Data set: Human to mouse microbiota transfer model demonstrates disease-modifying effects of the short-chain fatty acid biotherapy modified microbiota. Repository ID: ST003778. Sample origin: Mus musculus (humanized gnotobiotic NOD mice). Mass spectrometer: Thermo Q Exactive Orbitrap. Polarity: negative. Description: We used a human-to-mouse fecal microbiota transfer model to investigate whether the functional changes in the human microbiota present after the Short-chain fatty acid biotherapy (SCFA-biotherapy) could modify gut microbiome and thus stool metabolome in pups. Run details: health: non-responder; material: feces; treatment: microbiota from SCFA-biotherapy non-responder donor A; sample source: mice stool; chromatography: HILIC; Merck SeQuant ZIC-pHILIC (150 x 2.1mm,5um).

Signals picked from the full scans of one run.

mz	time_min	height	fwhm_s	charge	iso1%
334.035	20.49	3.8e5	10	1	13
397.103	20.54	8.7e5	14	1	15
96.970	20.56	5.4e5	71	-	-
338.172	20.62	2.0e5	20	1	21
96.960	20.68	1.2e6	10	-	-
236.971	20.71	4.0e5	16	1	10
399.236	20.78	5.3e5	10	1	20
241.002	20.81	3.7e5	15	1	8
409.220	20.81	3.4e5	12	1	20
245.012	20.82	8.2e5	12	1	12
344.182	20.86	5.0e5	12	1	16
411.236	20.86	2.9e5	15	1	16
351.203	20.94	4.4e5	12	1	19
429.246	20.94	3.5e5	16	1	20
381.213	20.98	2.6e5	11	1	19
740.493	21.03	2.6e5	152	1	44
713.473	21.03	2.4e5	138	1	45
514.324	21.05	9.1e5	156	1	31
427.230	21.05	4.3e5	22	-	-
326.172	21.05	3.9e5	25	-	-
467.224	21.05	2.0e5	12	1	23
398.193	21.08	2.7e5	15	1	20
386.193	21.08	2.3e5	12	1	22
327.203	21.09	7.9e5	11	1	16
96.960	21.12	1.2e6	85	-	-
416.203	21.17	2.9e5	13	-	-
161.093	21.30	2.3e5	15	1	8
432.198	21.35	1.2e6	12	1	24
342.166	21.35	6.9e5	12	1	18
237.124	21.36	2.2e5	21	-	-
261.007	21.46	3.3e5	20	1	12
287.136	21.46	2.7e5	17	1	13
131.082	21.47	2.1e5	12	-	-
227.115	21.52	2.3e5	17	-	-
339.130	21.55	2.3e5	16	-	-
116.928	21.71	1.4e6	42	-	-
194.906	21.71	5.2e5	44	-	-
134.894	21.71	3.0e5	48	-	-
220.976	21.71	2.0e5	14	1	7
487.305	22.20	5.4e5	18	-	-
219.066	22.20	3.2e5	14	-	-
203.089	22.22	2.6e5	15	1	16
172.958	22.23	5.0e5	225	-	-
514.324	22.23	5.0e5	19	1	28
96.970	22.26	6.8e5	67	-	-
96.970	22.47	6.1e5	6	-	-
96.970	22.55	5.9e5	11	-	-
94.980	22.62	2.7e6	190	-	-
164.986	22.66	3.3e5	12	-	-
330.980	22.68	5.0e5	13	1	12
254.981	22.68	2.6e5	12	-	-
261.007	22.73	2.2e5	15	1	12
270.959	22.75	2.8e5	13	1	8
195.086	23.45	2.5e5	21	1	8
131.082	23.48	4.4e5	21	1	6
183.112	23.48	4.1e5	22	-	-
106.041	24.88	2.3e5	92	-	-
134.961	25.67	5.0e5	422	-	-
94.980	25.92	2.1e6	21	-	-
148.962	26.13	6.1e5	371	-	-
164.939	26.15	3.2e5	283	-	-
190.918	26.45	3.0e5	292	-	-
188.954	26.49	2.3e5	293	-	-
256.890	26.57	3.3e5	285	-	-
94.980	26.66	2.0e6	40	-	-
156.943	26.90	1.5e6	484	1	2
222.915	26.97	4.9e5	472	-	-
180.958	26.97	2.3e5	488	-	-
146.966	27.06	9.9e5	7	-	-
167.931	27.06	6.4e5	7	-	-
100.004	27.06	2.2e5	26	-	-
169.929	27.09	2.0e5	7	-	-
236.105	27.11	7.1e5	9	1	13
98.025	27.11	5.8e5	10	-	-
188.897	27.11	2.0e5	7	-	-
293.175	27.12	2.6e6	11	1	18
96.970	27.12	1.7e6	11	-	-
98.967	27.12	7.1e5	10	-	-
313.931	27.12	5.5e5	8	1	16
125.035	27.12	4.4e5	11	-	-
111.020	27.12	4.2e5	10	-	-
107.025	27.12	4.1e5	10	-	-
99.020	27.12	3.8e5	11	-	-
286.911	27.12	3.6e5	7	1	16
137.035	27.12	2.8e5	16	-	-
114.019	27.12	2.7e5	12	-	-
96.009	27.12	2.4e5	13	-	-
168.948	27.12	2.2e5	9	-	-
152.046	27.12	2.2e5	11	-	-
150.938	27.12	2.2e5	10	-	-
126.056	27.12	2.1e5	17	-	-
123.020	27.12	2.1e5	10	-	-
100.004	27.12	2.1e5	5	-	-
235.953	27.14	1.8e6	9	-	-
208.934	27.14	1.3e6	7	-	-
113.035	27.14	6.1e5	9	-	-
210.931	27.14	5.3e5	7	-	-
232.924	27.14	4.4e5	7	-	-
166.983	27.14	3.7e5	12	-	-
127.051	27.14	2.4e5	14	-	-
256.919	27.15	2.6e6	7	-	-
172.958	27.15	1.6e6	11	-	-
258.916	27.15	1.2e6	7	1	9
334.896	27.15	1.0e6	7	1	22
154.947	27.15	5.7e5	9	-	-
254.882	27.15	5.3e5	7	-	-
136.051	27.15	5.1e5	17	-	-
257.919	27.15	3.0e5	6	-	-
171.139	27.15	2.6e5	21	-	-
332.859	27.15	2.1e5	5	-	-
95.980	27.17	1.6e6	12	-	-
122.036	27.17	5.7e5	12	-	-
252.884	27.17	5.5e5	7	-	-
121.029	27.17	3.6e5	23	-	-
102.056	27.17	3.4e5	9	-	-
108.020	27.17	3.0e5	10	-	-
134.973	27.17	2.8e5	10	-	-
121.041	27.17	2.7e5	14	-	-
140.046	27.17	2.7e5	11	-	-
92.025	27.17	2.7e5	10	-	-
115.040	27.17	2.4e5	29	-	-
110.036	27.17	2.3e5	12	-	-
194.939	27.17	2.2e5	7	-	-
113.072	27.17	2.2e5	7	-	-
115.051	27.17	2.0e5	10	-	-
109.040	27.19	8.9e5	15	1	7
97.040	27.19	3.6e5	11	-	-
276.931	27.19	3.1e5	10	-	-
134.036	27.19	2.7e5	13	-	-
103.015	27.20	2.0e5	19	-	-
124.051	27.23	2.4e5	14	-	-
148.051	27.25	3.0e5	20	-	-
91.030	27.25	3.0e5	10	-	-
132.056	27.25	2.8e5	17	-	-
163.062	27.25	2.4e5	18	-	-
131.035	27.25	2.1e5	20	-	-
150.067	27.25	2.0e5	23	-	-
198.954	27.26	2.8e5	17	-	-
137.024	27.26	2.5e5	19	-	-
172.970	27.26	2.2e5	18	-	-
94.993	27.28	3.7e5	8	-	-
237.015	27.29	3.6e5	12	2	25
199.170	27.34	2.0e6	14	1	13
115.076	27.34	2.9e5	42	-	-
176.986	27.37	2.5e5	25	-	-
145.051	27.39	2.1e5	21	-	-
106.041	27.40	1.6e6	24	1	6
167.058	27.40	4.1e5	32	-	-
107.036	27.40	3.1e5	5	-	-
168.050	27.40	2.9e5	29	-	-
533.252	27.42	4.7e5	27	1	35
94.993	27.42	4.3e5	15	-	-
376.992	27.42	3.1e5	16	-	-
157.087	27.42	2.2e5	34	-	-
224.340	27.43	8.6e5	17	3	35
220.147	27.43	5.2e5	27	-	-
531.254	27.43	4.4e5	26	-	-
96.960	27.43	3.0e5	17	-	-
271.228	27.43	2.1e5	24	-	-
250.993	27.45	5.8e5	17	-	-
307.004	27.45	5.3e5	15	-	-
224.004	27.45	4.8e5	18	-	-
187.993	27.45	3.9e5	18	-	-
274.181	27.45	2.3e5	15	-	-
235.121	27.46	2.2e6	21	-	-
284.267	27.46	1.7e6	27	1	12
204.333	27.46	1.4e6	18	3	27
679.501	27.46	6.1e5	27	1	23
250.144	27.46	5.2e5	29	-	-
276.197	27.46	3.7e5	17	-	-
254.008	27.46	3.5e5	18	-	-
172.987	27.46	3.3e5	14	-	-
154.087	27.46	2.9e5	27	-	-
213.031	27.46	2.3e5	11	-	-
185.105	27.46	2.3e5	17	-	-
297.243	27.46	2.2e5	32	-	-
96.977	27.46	2.2e5	15	-	-
192.988	27.46	2.2e5	7	-	-
492.871	27.46	2.0e5	11	-	-
221.154	27.48	2.3e6	23	1	15
292.191	27.48	1.0e6	22	1	23
235.170	27.48	9.4e5	20	1	17
133.066	27.48	2.5e5	16	-	-
214.337	27.48	2.2e5	17	-	-
160.076	27.48	2.1e5	20	-	-
226.181	27.48	2.1e5	17	-	-
228.205	27.49	1.4e6	29	-	-
265.147	27.49	8.4e5	25	1	15
381.202	27.49	6.5e5	21	1	25
507.026	27.49	4.6e5	20	1	30
495.322	27.49	4.6e5	20	-	-
237.124	27.51	7.2e5	37	1	17
288.156	27.51	4.9e5	23	-	-
157.123	27.51	3.9e5	57	-	-
261.137	27.51	3.6e5	19	-	-
138.019	27.51	3.2e5	54	-	-
246.150	27.51	3.2e5	18	-	-
267.025	27.51	3.0e5	17	-	-
490.873	27.51	2.7e5	11	-	-
205.159	27.52	1.1e6	22	-	-
233.154	27.52	3.9e5	22	-	-
236.126	27.52	3.8e5	25	-	-
91.022	27.52	2.7e5	29	-	-
453.334	27.54	7.9e5	28	-	-
213.976	27.54	3.3e5	18	-	-
96.960	27.54	3.1e5	6	-	-
206.046	27.54	2.5e5	53	-	-
299.259	27.54	2.1e5	29	-	-
159.084	27.55	3.0e5	16	-	-
473.310	27.58	6.0e5	31	1	32
761.476	27.60	5.4e5	27	-	-
713.473	27.60	3.6e5	39	1	46
742.502	27.60	2.2e5	20	-	-
103.040	27.62	3.6e5	67	-	-
309.173	27.63	2.8e5	25	-	-
96.960	27.68	2.5e5	13	-	-
269.248	27.69	2.3e5	27	-	-
96.960	27.85	2.2e5	17	-	-
248.973	27.91	2.3e5	19	-	-
535.288	28.32	1.5e6	72	-	-
537.287	28.32	5.3e5	66	-	-
699.477	28.37	2.7e5	44	-	-
536.291	28.39	4.1e5	67	-	-
762.478	28.40	2.0e5	48	1	54
741.499	28.51	9.7e5	52	-	-
237.015	28.52	2.3e5	18	-	-
507.026	28.59	2.3e5	23	1	26
150.002	28.62	1.2e6	21	-	-
204.333	28.62	7.2e5	17	3	31
176.986	28.62	5.1e5	17	2	13
307.004	28.68	3.1e5	18	2	33
167.931	28.96	3.3e5	55	-	-
146.966	29.17	1.6e6	83	-	-
101.981	29.23	2.3e5	157	-	-
106.041	29.25	1.5e6	8	-	-
107.036	29.25	2.7e5	8	-	-
106.041	29.62	2.4e6	4	1	6
109.040	29.62	4.5e5	4	-	-
107.036	29.62	4.4e5	4	-	-
145.051	29.62	2.5e5	4	-	-
132.056	29.62	2.4e5	4	-	-
91.030	29.62	2.2e5	4	-	-
136.051	29.62	2.1e5	4	-	-
106.041	30.57	1.3e6	5	1	5
106.041	31.76	8.4e5	5	-	-
